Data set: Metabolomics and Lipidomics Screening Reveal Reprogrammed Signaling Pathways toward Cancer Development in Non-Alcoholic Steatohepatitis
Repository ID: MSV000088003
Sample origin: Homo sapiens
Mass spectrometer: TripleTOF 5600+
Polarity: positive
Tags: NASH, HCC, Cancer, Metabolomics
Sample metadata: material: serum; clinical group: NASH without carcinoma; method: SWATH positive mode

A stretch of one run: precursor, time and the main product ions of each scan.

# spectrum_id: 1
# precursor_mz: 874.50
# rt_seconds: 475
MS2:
733.3318 1.00, 733.8326 0.52, 744.3254 0.96, 744.8234 0.80, 852.5156 0.49, 854.5073 0.65,
857.7791 0.53, 860.4981 0.68, 864.4633 0.84, 865.4665 0.55

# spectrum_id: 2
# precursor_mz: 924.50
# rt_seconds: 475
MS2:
905.4879 1.00, 906.4951 0.61, 907.5176 0.41, 913.8556 0.15, 914.1848 0.27, 914.5198 0.24,
914.8568 0.16, 921.1802 0.13, 921.5191 0.19, 921.8427 0.16

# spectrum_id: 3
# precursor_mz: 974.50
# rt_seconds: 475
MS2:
645.3274 0.11, 733.3329 1.00, 733.8354 0.89, 734.3352 0.39, 734.8362 0.13, 744.3220 0.26,
744.8232 0.23, 752.3132 0.20, 752.8155 0.17, 753.3091 0.12

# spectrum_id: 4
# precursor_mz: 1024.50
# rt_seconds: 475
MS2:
733.3364 0.06, 733.8373 0.05, 808.8393 0.16, 809.3405 0.13, 809.8393 0.07, 1003.5374 0.06,
1005.5498 0.05, 1020.5165 1.00, 1021.5191 0.61, 1022.5245 0.17

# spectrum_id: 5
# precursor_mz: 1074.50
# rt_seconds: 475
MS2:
752.3107 0.25, 752.8094 0.26, 808.8375 1.00, 809.3360 0.79, 809.8378 0.40, 819.8278 0.28,
1056.5933 0.28, 1058.4701 0.47, 1060.6461 0.57, 1061.6411 0.30

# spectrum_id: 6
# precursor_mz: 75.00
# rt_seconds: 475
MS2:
53.0012 0.12, 53.0371 0.09, 58.0370 0.06, 59.0481 1.00, 60.0490 0.14, 60.0769 0.06,
61.0247 0.07, 61.0394 0.07, 69.0429 0.08, 70.0643 0.06

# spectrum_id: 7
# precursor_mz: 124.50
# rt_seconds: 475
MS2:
55.0532 0.18, 58.0642 0.57, 59.0488 0.41, 59.0719 0.22, 65.0383 0.22, 70.0646 0.28,
77.0366 0.27, 91.0531 0.21, 118.0865 1.00, 121.0294 0.16

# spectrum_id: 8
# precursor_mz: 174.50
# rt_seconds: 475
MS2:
84.9578 0.35, 103.0434 0.34, 120.0795 0.38, 121.0250 0.35, 135.0412 0.56, 146.0622 0.43,
149.0232 1.00, 157.0884 0.37, 162.1112 0.90, 163.0411 0.38

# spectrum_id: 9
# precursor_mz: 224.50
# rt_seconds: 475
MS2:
133.0996 0.24, 134.0609 0.42, 141.0024 0.24, 149.0232 1.00, 159.0683 0.35, 165.0559 0.26,
205.1596 0.69, 207.1660 0.25, 219.1781 0.33, 220.1831 0.28

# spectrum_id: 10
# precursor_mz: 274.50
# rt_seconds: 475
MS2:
95.0861 0.06, 98.0610 0.32, 121.0287 0.06, 124.0761 0.20, 149.0228 1.00, 150.0256 0.14,
180.1377 0.57, 181.1410 0.12, 265.1914 0.62, 266.1942 0.16

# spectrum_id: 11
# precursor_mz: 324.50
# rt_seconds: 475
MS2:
197.9295 0.06, 265.1907 0.08, 301.1440 0.05, 303.1335 0.06, 304.2023 0.08, 305.1864 1.00,
306.1932 0.20, 318.1500 0.05, 321.1600 0.87, 322.1602 0.12

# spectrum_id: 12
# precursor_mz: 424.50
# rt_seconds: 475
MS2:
86.0600 0.05, 133.0864 0.15, 177.1141 0.06, 295.1028 0.06, 402.2515 0.06, 409.1892 0.08,
415.2553 0.37, 416.2537 1.00, 417.2531 0.27, 419.2629 0.06

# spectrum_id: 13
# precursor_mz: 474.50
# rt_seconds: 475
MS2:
89.0604 0.23, 133.0870 0.45, 177.1138 0.28, 221.1407 0.10, 415.2543 0.09, 445.2557 0.22,
453.2129 0.17, 459.2829 1.00, 460.2879 0.59, 461.2896 0.11

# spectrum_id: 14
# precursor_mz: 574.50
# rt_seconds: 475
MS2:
305.1840 0.86, 545.3611 0.87, 556.3491 0.90, 557.2634 0.93, 558.2635 0.56, 559.2925 0.90,
560.3048 0.82, 563.3727 1.00, 564.3721 0.67, 570.3682 0.64

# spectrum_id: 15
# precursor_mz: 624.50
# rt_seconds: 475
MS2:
431.1588 0.19, 445.2546 0.56, 574.2997 0.60, 575.3002 0.20, 603.7944 1.00, 604.2960 0.80,
604.7971 0.40, 614.7848 0.64, 615.2879 0.54, 622.7728 0.38

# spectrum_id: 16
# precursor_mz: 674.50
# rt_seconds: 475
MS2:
445.2556 0.45, 574.2980 0.47, 645.3369 1.00, 646.3358 0.38, 651.2859 0.33, 651.7842 0.27,
652.8180 0.45, 653.3215 0.35, 654.3762 0.21, 670.3622 0.22

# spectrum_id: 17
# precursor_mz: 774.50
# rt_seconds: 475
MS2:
752.3094 0.79, 752.8102 1.00, 753.3123 0.61, 753.8141 0.74, 755.3153 0.14, 763.3036 0.24,
763.8043 0.20, 768.8522 0.24, 769.3525 0.22, 771.2899 0.14

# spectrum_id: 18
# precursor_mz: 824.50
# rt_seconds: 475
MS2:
645.3367 0.21, 759.8542 0.14, 760.3544 0.15, 808.8398 0.42, 809.3389 0.81, 809.8416 1.00,
810.3429 0.55, 819.8308 0.38, 820.3322 0.35, 820.8353 0.24

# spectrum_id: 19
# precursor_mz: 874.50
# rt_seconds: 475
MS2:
744.3262 0.51, 808.8087 0.43, 850.7939 0.54, 854.4936 0.43, 857.7816 1.00, 858.2833 0.67,
858.7797 0.62, 860.4901 0.68, 862.4791 0.48, 864.4626 0.86

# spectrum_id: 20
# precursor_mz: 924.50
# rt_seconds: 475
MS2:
808.8376 0.13, 905.4933 1.00, 906.4946 0.59, 907.4900 0.19, 908.4980 0.19, 909.5250 0.13,
913.8557 0.25, 914.1867 0.30, 914.5264 0.27, 921.5123 0.24

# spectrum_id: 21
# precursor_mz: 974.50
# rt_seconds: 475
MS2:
733.3337 0.79, 733.8332 1.00, 734.3334 0.43, 744.3232 0.28, 744.8260 0.20, 752.3094 0.31,
752.8096 0.18, 951.4036 0.25, 959.5485 0.18, 971.5519 0.21

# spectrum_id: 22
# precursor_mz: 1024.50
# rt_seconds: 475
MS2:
733.3386 0.15, 733.8433 0.16, 744.3278 0.13, 752.3147 0.12, 808.8397 0.40, 809.3397 1.00,
809.8453 0.50, 1020.5201 0.98, 1021.5208 0.55, 1022.5227 0.18

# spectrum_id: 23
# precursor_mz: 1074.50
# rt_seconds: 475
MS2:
808.8416 1.00, 809.3407 0.99, 809.8368 0.49, 819.8259 0.36, 827.8128 0.28, 1058.4790 0.26,
1059.4800 0.25, 1060.6396 0.35, 1061.6500 0.28, 1070.6113 0.25

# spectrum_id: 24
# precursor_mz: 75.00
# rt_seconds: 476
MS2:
53.0028 0.10, 55.0536 0.06, 59.0501 1.00, 60.0494 0.10, 61.0355 0.22, 65.0368 0.03,
69.0451 0.09, 70.0663 0.05, 72.0458 0.03, 72.0802 0.04

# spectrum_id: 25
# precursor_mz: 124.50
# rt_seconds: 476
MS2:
58.0642 0.60, 59.0483 0.49, 65.0378 0.21, 70.0659 0.26, 73.0621 0.14, 77.0372 0.14,
86.0936 0.14, 91.0528 0.23, 118.0854 1.00, 121.0282 0.18

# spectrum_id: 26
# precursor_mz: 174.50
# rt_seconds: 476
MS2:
84.9583 0.25, 91.0534 0.25, 110.0658 0.27, 115.0516 0.25, 120.0783 0.40, 135.0451 0.38,
143.0745 0.24, 149.0235 0.93, 162.1112 1.00, 163.0398 0.32

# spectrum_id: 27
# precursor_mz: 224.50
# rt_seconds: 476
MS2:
134.0622 0.27, 149.0250 1.00, 159.0665 0.37, 173.0845 0.25, 177.0520 0.29, 188.0739 0.24,
205.1593 0.94, 207.1715 0.26, 219.1756 0.30, 220.1842 0.36

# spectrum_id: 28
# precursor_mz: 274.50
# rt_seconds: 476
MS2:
95.0850 0.06, 98.0583 0.31, 124.0744 0.22, 149.0223 1.00, 150.0256 0.10, 180.1376 0.47,
181.1397 0.06, 205.0857 0.06, 265.1900 0.50, 266.1918 0.09

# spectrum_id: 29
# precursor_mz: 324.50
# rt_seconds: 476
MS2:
133.0855 0.06, 152.0658 0.06, 283.1723 0.06, 289.1164 0.07, 301.1335 0.08, 304.1999 0.11,
305.1834 0.80, 306.1834 0.20, 321.1557 1.00, 322.1608 0.12

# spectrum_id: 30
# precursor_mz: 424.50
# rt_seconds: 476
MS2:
89.0585 0.04, 133.0866 0.07, 376.2600 0.05, 394.2709 0.07, 409.1880 0.04, 415.2568 0.16,
416.2529 1.00, 417.2605 0.27, 418.2592 0.06, 420.2636 0.03

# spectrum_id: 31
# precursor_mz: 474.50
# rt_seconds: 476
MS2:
89.0607 0.21, 133.0870 0.43, 177.1137 0.26, 415.2580 0.07, 445.1259 0.07, 445.2596 0.15,
453.2141 0.14, 459.2829 1.00, 460.2882 0.42, 461.2904 0.11

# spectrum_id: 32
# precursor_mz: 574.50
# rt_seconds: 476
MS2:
552.2148 0.52, 554.2140 0.50, 556.3411 0.56, 557.2586 0.77, 559.2923 0.61, 559.7869 0.47,
560.2935 0.92, 563.3707 1.00, 564.3641 0.64, 570.3555 0.74

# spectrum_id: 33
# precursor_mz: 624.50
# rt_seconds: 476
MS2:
445.2536 0.44, 574.2966 0.50, 575.2991 0.20, 603.7934 1.00, 604.2936 0.73, 604.7969 0.39,
610.3417 0.19, 614.7853 0.58, 615.2878 0.49, 622.7699 0.34

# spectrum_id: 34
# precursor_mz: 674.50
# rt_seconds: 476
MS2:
445.2533 0.45, 446.1483 0.24, 574.2952 0.43, 645.3342 1.00, 646.3376 0.47, 651.2857 0.34,
652.8142 0.40, 653.3189 0.28, 654.3542 0.32, 670.3560 0.25

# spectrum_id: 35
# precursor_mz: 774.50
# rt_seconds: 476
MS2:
752.3130 1.00, 752.8148 0.92, 753.3171 0.72, 753.8221 0.49, 755.3192 0.14, 763.3063 0.26,
763.8071 0.20, 768.8568 0.29, 769.3588 0.26, 771.2939 0.14

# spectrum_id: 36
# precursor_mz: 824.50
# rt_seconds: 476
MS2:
645.3316 0.18, 759.8489 0.13, 760.3514 0.12, 808.8389 0.29, 809.3376 1.00, 809.8397 0.57,
810.3443 0.39, 819.8274 0.38, 820.3299 0.29, 820.8320 0.13

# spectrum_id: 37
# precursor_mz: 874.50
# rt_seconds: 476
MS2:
808.8046 0.40, 850.7882 0.68, 857.7808 1.00, 858.2842 0.97, 858.7799 0.56, 859.2787 0.40,
860.4800 0.63, 860.7894 0.39, 864.4654 0.87, 865.4718 0.39

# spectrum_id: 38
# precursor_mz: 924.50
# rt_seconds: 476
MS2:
808.8323 0.22, 905.4927 1.00, 906.4951 0.53, 907.5161 0.33, 908.5087 0.22, 913.8561 0.19,
914.1852 0.36, 914.5210 0.28, 919.5555 0.22, 921.5182 0.24

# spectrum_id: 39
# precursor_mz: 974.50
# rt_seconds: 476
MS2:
733.3322 1.00, 733.8393 0.88, 734.3386 0.43, 744.3299 0.25, 752.8121 0.24, 951.4135 0.31,
959.5607 0.47, 965.5654 0.28, 971.5655 0.50, 972.5615 0.28

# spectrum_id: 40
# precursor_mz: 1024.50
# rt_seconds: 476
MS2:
733.3377 0.14, 733.8380 0.12, 744.8267 0.08, 752.3112 0.08, 808.8380 0.43, 809.3405 0.35,
809.8382 0.22, 1020.5139 1.00, 1021.5175 0.58, 1022.5173 0.20

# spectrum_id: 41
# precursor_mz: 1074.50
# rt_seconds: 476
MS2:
808.8367 1.00, 809.3376 0.94, 809.8428 0.43, 810.3382 0.19, 819.8265 0.33, 820.3276 0.29,
827.8145 0.25, 828.3188 0.20, 1058.4806 0.24, 1060.6456 0.20

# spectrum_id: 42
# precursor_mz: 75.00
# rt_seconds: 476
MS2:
53.0009 0.05, 53.0372 0.04, 56.0487 0.04, 58.0273 0.04, 59.0480 1.00, 60.0452 0.12,
61.0373 0.21, 65.0379 0.04, 69.0428 0.16, 70.0668 0.06

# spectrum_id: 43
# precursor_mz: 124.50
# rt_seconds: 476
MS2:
58.0636 0.67, 59.0485 0.44, 59.0717 0.28, 65.0376 0.24, 70.0630 0.26, 73.0641 0.19,
77.0375 0.20, 79.0526 0.17, 118.0858 1.00, 121.0289 0.21

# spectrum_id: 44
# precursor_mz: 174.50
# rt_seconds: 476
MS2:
84.9591 0.32, 91.0529 0.36, 93.0648 0.30, 103.0432 0.36, 107.0492 0.40, 120.0805 0.47,
135.0434 0.53, 149.0237 1.00, 162.1127 0.68, 170.0857 0.50

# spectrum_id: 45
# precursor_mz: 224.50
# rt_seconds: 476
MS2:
91.0548 0.17, 134.0580 0.33, 146.0611 0.20, 149.0224 0.91, 159.0661 0.30, 205.1586 1.00,
211.1313 0.20, 217.1023 0.26, 219.1712 0.20, 220.1824 0.32

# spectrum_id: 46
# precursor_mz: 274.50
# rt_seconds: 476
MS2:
95.0865 0.04, 98.0607 0.25, 124.0759 0.17, 149.0230 1.00, 150.0263 0.07, 180.1376 0.47,
181.1402 0.06, 205.0870 0.06, 265.1899 0.50, 266.1943 0.09

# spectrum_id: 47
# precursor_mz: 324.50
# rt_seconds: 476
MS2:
197.9262 0.09, 265.1860 0.09, 289.1158 0.10, 303.1339 0.08, 304.2089 0.17, 305.1839 0.71,
307.1767 0.10, 320.1376 0.08, 321.1560 1.00, 322.1653 0.19

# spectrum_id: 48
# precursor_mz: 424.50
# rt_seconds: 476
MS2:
133.0855 0.01, 177.1106 0.02, 206.1531 0.02, 362.1490 0.01, 376.2621 0.04, 394.2664 0.04,
415.2528 0.06, 416.2511 1.00, 417.2565 0.45, 418.2567 0.05

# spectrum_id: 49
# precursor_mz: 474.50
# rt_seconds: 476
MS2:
89.0599 0.21, 133.0874 0.41, 177.1134 0.23, 221.1416 0.09, 371.2240 0.08, 445.2537 0.13,
453.2111 0.11, 459.2825 1.00, 460.2877 0.37, 461.2859 0.12

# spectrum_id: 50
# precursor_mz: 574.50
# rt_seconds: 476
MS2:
543.2947 0.38, 552.2096 0.46, 556.3467 0.46, 557.2618 0.65, 559.2830 0.53, 560.3221 0.82,
561.3030 0.45, 563.3707 1.00, 564.3507 0.38, 570.3676 0.48

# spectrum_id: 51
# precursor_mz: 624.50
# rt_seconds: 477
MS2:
431.1580 0.22, 445.2547 0.49, 574.2979 0.51, 601.3428 0.22, 603.7940 1.00, 604.2939 0.83,
604.7976 0.45, 614.7858 0.52, 615.2849 0.52, 622.7707 0.41

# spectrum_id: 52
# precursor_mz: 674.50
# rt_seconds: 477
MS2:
445.2551 0.45, 446.1551 0.21, 574.3016 0.49, 645.3348 1.00, 646.3331 0.43, 651.2835 0.33,
652.8156 0.38, 653.3204 0.31, 654.3530 0.28, 670.3577 0.32

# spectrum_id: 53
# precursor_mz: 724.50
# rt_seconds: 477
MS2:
242.0796 0.21, 389.1331 0.34, 445.2531 0.64, 561.1804 0.26, 574.2966 0.68, 575.3006 0.22,
632.3049 0.20, 645.3328 1.00, 646.3389 0.57, 708.2519 0.32

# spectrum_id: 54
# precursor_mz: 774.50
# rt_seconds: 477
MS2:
752.3096 0.55, 752.8126 1.00, 753.3142 0.69, 753.8156 0.14, 755.3171 0.08, 763.3054 0.15,
763.8059 0.11, 768.8516 0.18, 769.3555 0.17, 769.8538 0.08

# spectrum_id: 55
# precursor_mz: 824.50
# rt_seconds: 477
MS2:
645.3311 0.19, 759.8458 0.16, 760.3467 0.15, 808.8326 0.38, 809.3320 0.96, 809.8354 1.00,
810.3370 0.46, 819.8237 0.39, 820.3245 0.31, 820.8259 0.19

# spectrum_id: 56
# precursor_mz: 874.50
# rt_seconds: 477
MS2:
808.8118 0.47, 850.7962 0.58, 857.7759 1.00, 858.2760 0.72, 858.7740 0.39, 860.4857 0.45,
860.7807 0.31, 862.4763 0.36, 864.4644 0.59, 865.7766 0.31

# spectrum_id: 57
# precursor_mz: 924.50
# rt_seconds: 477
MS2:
808.8359 0.25, 905.4896 1.00, 906.4852 0.56, 907.5410 0.35, 908.5207 0.21, 913.8566 0.17,
914.1820 0.24, 914.5148 0.24, 919.5661 0.14, 921.5140 0.18

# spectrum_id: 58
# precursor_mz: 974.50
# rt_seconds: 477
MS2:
733.3356 1.00, 733.8376 0.83, 734.3396 0.38, 744.3240 0.37, 744.8262 0.30, 752.3147 0.37,
752.8108 0.25, 951.4164 0.30, 959.5612 0.30, 971.5496 0.42

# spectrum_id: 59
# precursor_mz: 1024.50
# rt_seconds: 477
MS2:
733.3341 0.17, 733.8362 0.13, 744.3211 0.10, 752.3099 0.10, 808.8331 0.49, 809.3364 0.38,
809.8381 0.21, 1020.5086 1.00, 1021.5117 0.54, 1022.5182 0.20

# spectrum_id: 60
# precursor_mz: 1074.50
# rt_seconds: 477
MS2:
808.8289 1.00, 809.3335 0.82, 809.8334 0.39, 810.3230 0.19, 819.8177 0.29, 820.3202 0.28,
827.8057 0.19, 828.3105 0.25, 1058.4537 0.21, 1060.6339 0.28

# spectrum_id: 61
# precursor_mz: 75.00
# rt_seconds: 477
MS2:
52.9995 0.05, 53.0399 0.03, 55.0529 0.03, 59.0482 1.00, 60.0434 0.05, 61.0381 0.13,
67.0526 0.05, 69.0436 0.15, 70.0634 0.04, 72.0798 0.04

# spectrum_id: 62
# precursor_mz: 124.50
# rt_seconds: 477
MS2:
58.0644 0.75, 59.0486 0.44, 65.0380 0.41, 70.0649 0.29, 72.0809 0.22, 77.0366 0.25,
79.0536 0.29, 89.0558 0.23, 91.0531 0.31, 118.0858 1.00

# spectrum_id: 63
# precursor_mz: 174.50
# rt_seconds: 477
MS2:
77.0395 0.33, 86.0965 0.40, 115.0522 0.32, 135.0456 0.34, 135.1045 0.39, 149.0258 0.72,
152.0691 0.42, 161.0968 0.42, 162.1135 1.00, 172.1035 0.35

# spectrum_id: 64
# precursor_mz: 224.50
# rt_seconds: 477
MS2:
140.9991 0.26, 149.0224 1.00, 159.0650 0.30, 173.0863 0.26, 177.0561 0.39, 205.1585 0.77,
207.1096 0.26, 214.0894 0.25, 219.1733 0.32, 220.1807 0.41

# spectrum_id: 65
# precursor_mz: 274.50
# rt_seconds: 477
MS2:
95.0842 0.07, 98.0586 0.25, 121.0279 0.06, 124.0742 0.15, 149.0220 1.00, 150.0239 0.10,
180.1377 0.38, 205.0867 0.08, 265.1903 0.41, 266.1939 0.11

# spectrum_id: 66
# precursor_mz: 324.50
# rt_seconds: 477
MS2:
197.9276 0.08, 283.1889 0.14, 301.1418 0.08, 304.2007 0.13, 305.1843 1.00, 306.1890 0.12,
311.1978 0.09, 319.1472 0.11, 321.1579 0.88, 322.1584 0.15

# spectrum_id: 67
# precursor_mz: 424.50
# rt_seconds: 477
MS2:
133.0867 0.01, 147.0481 0.01, 206.1546 0.02, 365.2009 0.02, 376.2619 0.03, 394.2710 0.03,
415.2556 0.05, 416.2536 1.00, 417.2598 0.30, 418.2592 0.05

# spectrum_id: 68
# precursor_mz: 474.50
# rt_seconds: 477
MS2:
89.0595 0.20, 133.0854 0.40, 177.1114 0.23, 221.1362 0.08, 376.2556 0.07, 445.2526 0.13,
453.2064 0.11, 459.2783 1.00, 460.2830 0.39, 461.2807 0.12

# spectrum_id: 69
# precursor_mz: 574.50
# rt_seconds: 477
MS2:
543.2964 0.51, 545.3670 0.54, 556.3539 0.47, 557.2542 0.38, 560.3157 1.00, 561.3300 0.37,
563.3704 0.78, 564.3734 0.38, 565.2838 0.38, 570.3644 0.38

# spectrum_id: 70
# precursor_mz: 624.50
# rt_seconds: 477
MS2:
445.2553 0.53, 574.2972 0.55, 601.3441 0.29, 603.7944 1.00, 604.2943 0.80, 604.7972 0.47,
610.3602 0.28, 614.7859 0.52, 615.2886 0.54, 622.7723 0.45

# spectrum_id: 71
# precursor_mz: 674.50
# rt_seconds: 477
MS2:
445.2521 0.42, 574.2966 0.41, 645.3347 1.00, 646.3389 0.36, 651.2838 0.28, 651.7817 0.21,
652.8167 0.33, 653.3165 0.30, 654.3795 0.21, 670.3560 0.24

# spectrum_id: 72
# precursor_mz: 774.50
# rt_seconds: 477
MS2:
752.3089 0.76, 752.8110 0.87, 753.3124 1.00, 753.8153 0.61, 755.3143 0.12, 763.3036 0.19,
763.8027 0.17, 768.8502 0.23, 769.3538 0.24, 771.2895 0.11

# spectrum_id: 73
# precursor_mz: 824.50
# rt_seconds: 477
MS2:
645.3347 0.19, 759.8470 0.13, 760.3481 0.13, 808.8337 0.48, 809.3353 0.97, 809.8373 1.00,
810.3392 0.61, 819.8260 0.40, 820.3284 0.31, 820.8295 0.17

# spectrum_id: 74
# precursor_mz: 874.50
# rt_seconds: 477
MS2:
808.8191 0.35, 850.8055 0.46, 857.7827 1.00, 858.2860 0.54, 858.7863 0.54, 860.4890 0.52,
862.4852 0.45, 864.4655 0.91, 865.4734 0.32, 868.7786 0.36

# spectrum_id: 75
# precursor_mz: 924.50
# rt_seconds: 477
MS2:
905.4810 1.00, 906.4898 0.60, 907.5377 0.47, 908.5416 0.18, 909.4830 0.18, 913.8470 0.23,
914.1899 0.34, 914.5182 0.27, 919.5674 0.15, 921.5151 0.20

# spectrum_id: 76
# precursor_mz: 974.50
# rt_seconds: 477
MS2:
733.3347 1.00, 733.8367 0.83, 734.3326 0.39, 744.3233 0.27, 744.8245 0.23, 752.3101 0.26,
752.8148 0.21, 951.4032 0.18, 971.5550 0.25, 972.5628 0.23

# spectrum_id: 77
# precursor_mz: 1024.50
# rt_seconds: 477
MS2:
733.3318 0.18, 733.8383 0.12, 744.3203 0.11, 752.3107 0.13, 808.8344 0.39, 809.3360 0.44,
809.8376 0.23, 1020.5126 1.00, 1021.5134 0.54, 1022.5085 0.22

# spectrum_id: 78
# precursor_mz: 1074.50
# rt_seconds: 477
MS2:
752.3078 0.18, 808.8345 1.00, 809.3300 0.81, 809.8310 0.39, 819.8204 0.27, 820.3198 0.31,
827.8092 0.29, 828.3088 0.21, 1057.6089 0.14, 1060.6406 0.16

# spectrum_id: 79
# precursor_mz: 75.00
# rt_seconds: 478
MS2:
51.0206 0.03, 53.0022 0.07, 55.0518 0.06, 59.0488 1.00, 60.0473 0.13, 60.0797 0.05,
61.0350 0.40, 68.0493 0.06, 69.0434 0.10, 70.0654 0.03

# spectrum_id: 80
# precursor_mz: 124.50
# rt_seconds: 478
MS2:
58.0644 0.80, 59.0486 0.56, 61.0262 0.19, 65.0364 0.28, 70.0650 0.23, 73.0646 0.20,
77.0388 0.21, 91.0524 0.31, 109.0679 0.18, 118.0854 1.00

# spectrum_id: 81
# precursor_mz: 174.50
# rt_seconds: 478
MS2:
86.0962 0.36, 121.0268 0.32, 128.1083 0.27, 135.0437 0.51, 149.0247 1.00, 157.0870 0.27,
162.1134 0.59, 163.0402 0.30, 163.1215 0.33, 170.0942 0.31

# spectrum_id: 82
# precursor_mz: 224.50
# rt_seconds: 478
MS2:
111.1176 0.24, 121.0294 0.22, 134.0614 0.23, 149.0240 1.00, 158.0285 0.22, 159.0672 0.34,
173.0872 0.22, 205.1602 0.70, 219.1770 0.28, 220.1820 0.25

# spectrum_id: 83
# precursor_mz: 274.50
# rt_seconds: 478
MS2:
95.0865 0.05, 98.0615 0.15, 124.0768 0.11, 149.0245 1.00, 150.0278 0.13, 180.1404 0.28,
181.1426 0.05, 205.0867 0.09, 265.1944 0.33, 266.1997 0.06

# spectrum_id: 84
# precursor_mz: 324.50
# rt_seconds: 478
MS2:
265.1927 0.13, 289.1173 0.09, 301.1354 0.18, 303.1530 0.11, 304.2040 0.12, 305.1837 0.83,
307.1770 0.09, 319.1519 0.11, 321.1595 1.00, 322.1594 0.14

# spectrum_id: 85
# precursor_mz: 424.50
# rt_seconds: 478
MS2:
145.0683 0.03, 147.0489 0.06, 365.1993 0.09, 366.2037 0.02, 376.2608 0.04, 394.2651 0.04,
415.2598 0.03, 416.2528 1.00, 417.2581 0.30, 418.2559 0.07

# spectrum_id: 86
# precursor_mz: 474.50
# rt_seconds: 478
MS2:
89.0600 0.20, 133.0858 0.37, 177.1115 0.23, 221.1391 0.07, 376.2579 0.08, 445.2558 0.11,
453.2109 0.10, 459.2794 1.00, 460.2854 0.41, 461.2799 0.10

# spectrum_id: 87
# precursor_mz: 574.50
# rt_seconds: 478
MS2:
543.3057 0.70, 544.3154 0.27, 545.3736 0.52, 556.3525 0.52, 560.3283 1.00, 561.3310 0.30,
563.3833 0.89, 564.3763 0.42, 565.2840 0.69, 570.3585 0.38

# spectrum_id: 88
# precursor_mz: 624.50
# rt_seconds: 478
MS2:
445.2529 0.43, 574.2978 0.49, 601.3359 0.31, 603.7953 1.00, 604.2975 0.79, 604.7997 0.39,
610.3579 0.27, 614.7881 0.53, 615.2885 0.45, 622.7736 0.46

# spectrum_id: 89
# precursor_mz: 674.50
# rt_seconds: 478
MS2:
416.2517 0.23, 445.2502 0.40, 574.2922 0.35, 641.8903 0.19, 645.3321 1.00, 646.3326 0.43,
652.8204 0.30, 653.3201 0.24, 654.3712 0.20, 670.3657 0.20

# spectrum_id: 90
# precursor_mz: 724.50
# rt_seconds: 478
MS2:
242.0795 0.21, 389.1337 0.28, 445.2534 0.63, 561.1829 0.23, 574.2961 0.67, 575.3001 0.20,
632.3049 0.21, 645.3333 1.00, 646.3386 0.53, 708.2521 0.30

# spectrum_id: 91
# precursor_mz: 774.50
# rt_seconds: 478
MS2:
752.3096 0.53, 752.8113 1.00, 753.3137 0.66, 753.8126 0.50, 755.3159 0.08, 763.3019 0.13,
763.8004 0.10, 768.8507 0.15, 769.3544 0.12, 771.2898 0.07

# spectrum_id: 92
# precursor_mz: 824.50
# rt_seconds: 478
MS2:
645.3319 0.19, 759.8494 0.14, 760.3489 0.12, 808.8339 0.33, 809.3377 1.00, 809.8388 0.63,
810.3412 0.33, 819.8295 0.28, 820.3306 0.28, 820.8327 0.13

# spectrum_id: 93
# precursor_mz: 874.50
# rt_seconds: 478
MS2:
850.8082 0.55, 852.5098 0.48, 857.7809 0.95, 858.2779 0.68, 858.7900 0.52, 859.2856 0.53,
860.4954 0.89, 862.4740 0.55, 864.4670 1.00, 865.4656 0.77

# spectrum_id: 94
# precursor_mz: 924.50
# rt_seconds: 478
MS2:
905.4858 1.00, 906.4851 0.61, 907.4794 0.22, 907.5544 0.26, 908.4824 0.20, 913.8483 0.18,
914.1775 0.31, 914.5184 0.33, 919.5538 0.22, 921.5194 0.24

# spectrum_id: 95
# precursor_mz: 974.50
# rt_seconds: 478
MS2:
733.3350 1.00, 733.8364 0.70, 734.3339 0.36, 744.3208 0.38, 744.8214 0.25, 752.3076 0.34,
752.8068 0.18, 951.3911 0.25, 959.5481 0.43, 971.5439 0.30

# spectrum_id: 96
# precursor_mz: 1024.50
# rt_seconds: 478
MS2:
733.3361 0.09, 733.8351 0.06, 752.3098 0.06, 808.8382 0.20, 809.3393 0.18, 809.8375 0.10,
1003.5605 0.09, 1020.5140 1.00, 1021.5200 0.50, 1022.5260 0.19

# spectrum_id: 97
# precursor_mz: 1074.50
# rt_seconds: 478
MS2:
752.3121 0.29, 808.8399 1.00, 809.3384 0.81, 809.8364 0.53, 819.8275 0.33, 820.3233 0.28,
827.8173 0.32, 1056.6116 0.34, 1058.4790 0.28, 1060.6481 0.38

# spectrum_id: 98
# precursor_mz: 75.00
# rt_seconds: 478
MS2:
51.0223 0.03, 53.0018 0.12, 53.0386 0.03, 56.0483 0.02, 59.0485 1.00, 60.0515 0.10,
60.0776 0.03, 61.0338 0.29, 69.0435 0.06, 72.0414 0.02

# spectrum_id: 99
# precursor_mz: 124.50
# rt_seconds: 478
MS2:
55.0553 0.24, 58.0656 0.32, 59.0496 0.56, 59.0731 0.25, 65.0382 0.24, 70.0654 0.24,
73.0665 0.17, 91.0539 0.16, 118.0874 1.00, 121.0316 0.20

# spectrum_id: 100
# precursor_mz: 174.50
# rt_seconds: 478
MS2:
128.0562 0.33, 135.0406 0.67, 135.1030 0.37, 146.0612 0.47, 149.0215 0.81, 152.0675 0.49,
157.0964 0.50, 162.1116 1.00, 163.0419 0.37, 170.0973 0.40

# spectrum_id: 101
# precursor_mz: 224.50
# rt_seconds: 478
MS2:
129.0713 0.25, 149.0244 0.84, 159.0650 0.35, 161.0996 0.24, 165.0568 0.24, 173.0828 0.23,
205.1603 1.00, 206.1648 0.26, 219.1774 0.31, 220.1834 0.39

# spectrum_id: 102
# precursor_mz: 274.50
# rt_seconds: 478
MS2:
95.0836 0.06, 98.0592 0.20, 121.0291 0.04, 124.0748 0.12, 149.0228 1.00, 150.0244 0.11,
180.1370 0.29, 205.0848 0.07, 265.1895 0.28, 266.1933 0.06

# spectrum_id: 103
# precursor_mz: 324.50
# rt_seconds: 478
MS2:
111.1186 0.13, 283.2026 0.12, 301.1475 0.16, 304.2043 0.23, 305.1855 1.00, 306.1854 0.13,
307.1902 0.12, 317.1313 0.16, 321.1563 0.95, 322.1637 0.16

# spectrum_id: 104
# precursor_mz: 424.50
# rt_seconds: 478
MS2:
145.0676 0.07, 147.0470 0.13, 189.0943 0.05, 365.1995 0.19, 366.2031 0.06, 376.2560 0.05,
415.2591 0.05, 416.2521 1.00, 417.2570 0.31, 418.2530 0.10

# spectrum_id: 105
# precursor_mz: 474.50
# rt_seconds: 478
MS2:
89.0593 0.22, 133.0869 0.40, 177.1132 0.22, 221.1394 0.09, 341.0197 0.08, 445.2552 0.14,
453.2142 0.09, 459.2824 1.00, 460.2858 0.36, 461.2900 0.10

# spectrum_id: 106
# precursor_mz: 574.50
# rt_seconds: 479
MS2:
543.2986 0.81, 545.3655 0.53, 556.3447 0.60, 560.3219 1.00, 561.3385 0.40, 563.3738 0.74,
565.2823 0.85, 566.3175 0.48, 570.3594 0.44, 571.3543 0.40

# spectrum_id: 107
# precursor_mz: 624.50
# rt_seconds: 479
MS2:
445.2561 0.38, 574.2987 0.40, 601.3437 0.27, 603.7946 1.00, 604.2968 0.74, 604.7979 0.33,
610.3580 0.26, 614.7859 0.42, 615.2863 0.49, 622.7742 0.37

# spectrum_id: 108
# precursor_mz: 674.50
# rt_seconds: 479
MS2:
445.2546 0.42, 574.2945 0.50, 641.8963 0.23, 645.3345 1.00, 646.3318 0.43, 651.2859 0.22,
652.8177 0.50, 653.3126 0.31, 656.4053 0.23, 670.3603 0.28

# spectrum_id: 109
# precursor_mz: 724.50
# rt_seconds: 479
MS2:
242.0799 0.19, 389.1341 0.28, 445.2554 0.69, 561.1824 0.23, 574.2975 0.66, 575.2990 0.19,
632.3068 0.17, 645.3339 1.00, 646.3395 0.50, 708.2508 0.28

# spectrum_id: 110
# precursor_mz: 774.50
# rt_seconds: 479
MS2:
752.3140 0.78, 752.8141 1.00, 753.3179 0.98, 753.8188 0.79, 755.3204 0.15, 763.3058 0.25,
763.8076 0.22, 768.8544 0.25, 769.3563 0.25, 771.2952 0.14

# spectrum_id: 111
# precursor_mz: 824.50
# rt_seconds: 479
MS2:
645.3335 0.18, 758.4221 0.12, 759.8516 0.13, 808.8369 0.48, 809.3373 1.00, 809.8417 0.63,
810.3389 0.40, 819.8294 0.34, 820.3306 0.29, 820.8341 0.17

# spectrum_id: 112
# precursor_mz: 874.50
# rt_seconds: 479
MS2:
808.8157 0.51, 850.7982 0.64, 852.5126 0.61, 854.4890 0.54, 857.7841 0.73, 858.2806 0.83,
860.4816 0.83, 862.4922 0.51, 864.4870 1.00, 865.4744 0.75

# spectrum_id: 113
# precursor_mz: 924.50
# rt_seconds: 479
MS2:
808.8335 0.19, 905.4833 1.00, 906.4919 0.61, 907.4939 0.22, 907.5637 0.22, 908.4857 0.22,
908.5656 0.19, 914.1822 0.29, 914.5239 0.29, 921.5266 0.25

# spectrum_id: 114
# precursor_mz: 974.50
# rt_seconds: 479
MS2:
733.3312 1.00, 733.8333 0.75, 734.3333 0.38, 744.3215 0.24, 744.8235 0.20, 752.3107 0.23,
959.5621 0.29, 960.5477 0.20, 971.5602 0.30, 972.5557 0.20

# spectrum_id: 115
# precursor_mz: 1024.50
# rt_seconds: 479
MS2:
733.3344 0.08, 744.3328 0.07, 808.8358 0.20, 809.3409 0.20, 809.8438 0.08, 1003.5524 0.11,
1005.5460 0.09, 1020.5176 1.00, 1021.5195 0.54, 1022.5233 0.17

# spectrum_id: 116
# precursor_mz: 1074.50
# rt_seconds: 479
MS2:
808.8416 1.00, 809.3390 0.66, 819.8306 0.44, 1056.5922 0.57, 1058.4727 0.45, 1059.4875 0.33,
1060.6522 0.49, 1061.6533 0.32, 1070.6104 0.37, 1072.6112 0.32

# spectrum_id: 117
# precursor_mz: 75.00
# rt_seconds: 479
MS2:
53.0023 0.08, 53.0388 0.03, 55.0554 0.03, 59.0510 1.00, 60.0464 0.10, 60.0813 0.17,
60.9840 0.04, 61.0347 0.31, 69.0448 0.11, 70.0654 0.02

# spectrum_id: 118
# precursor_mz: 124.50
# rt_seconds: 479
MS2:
58.0647 0.56, 59.0481 0.44, 59.0718 0.23, 65.0380 0.29, 70.0648 0.20, 72.0808 0.16,
79.0529 0.19, 97.0633 0.19, 118.0856 1.00, 121.0282 0.19
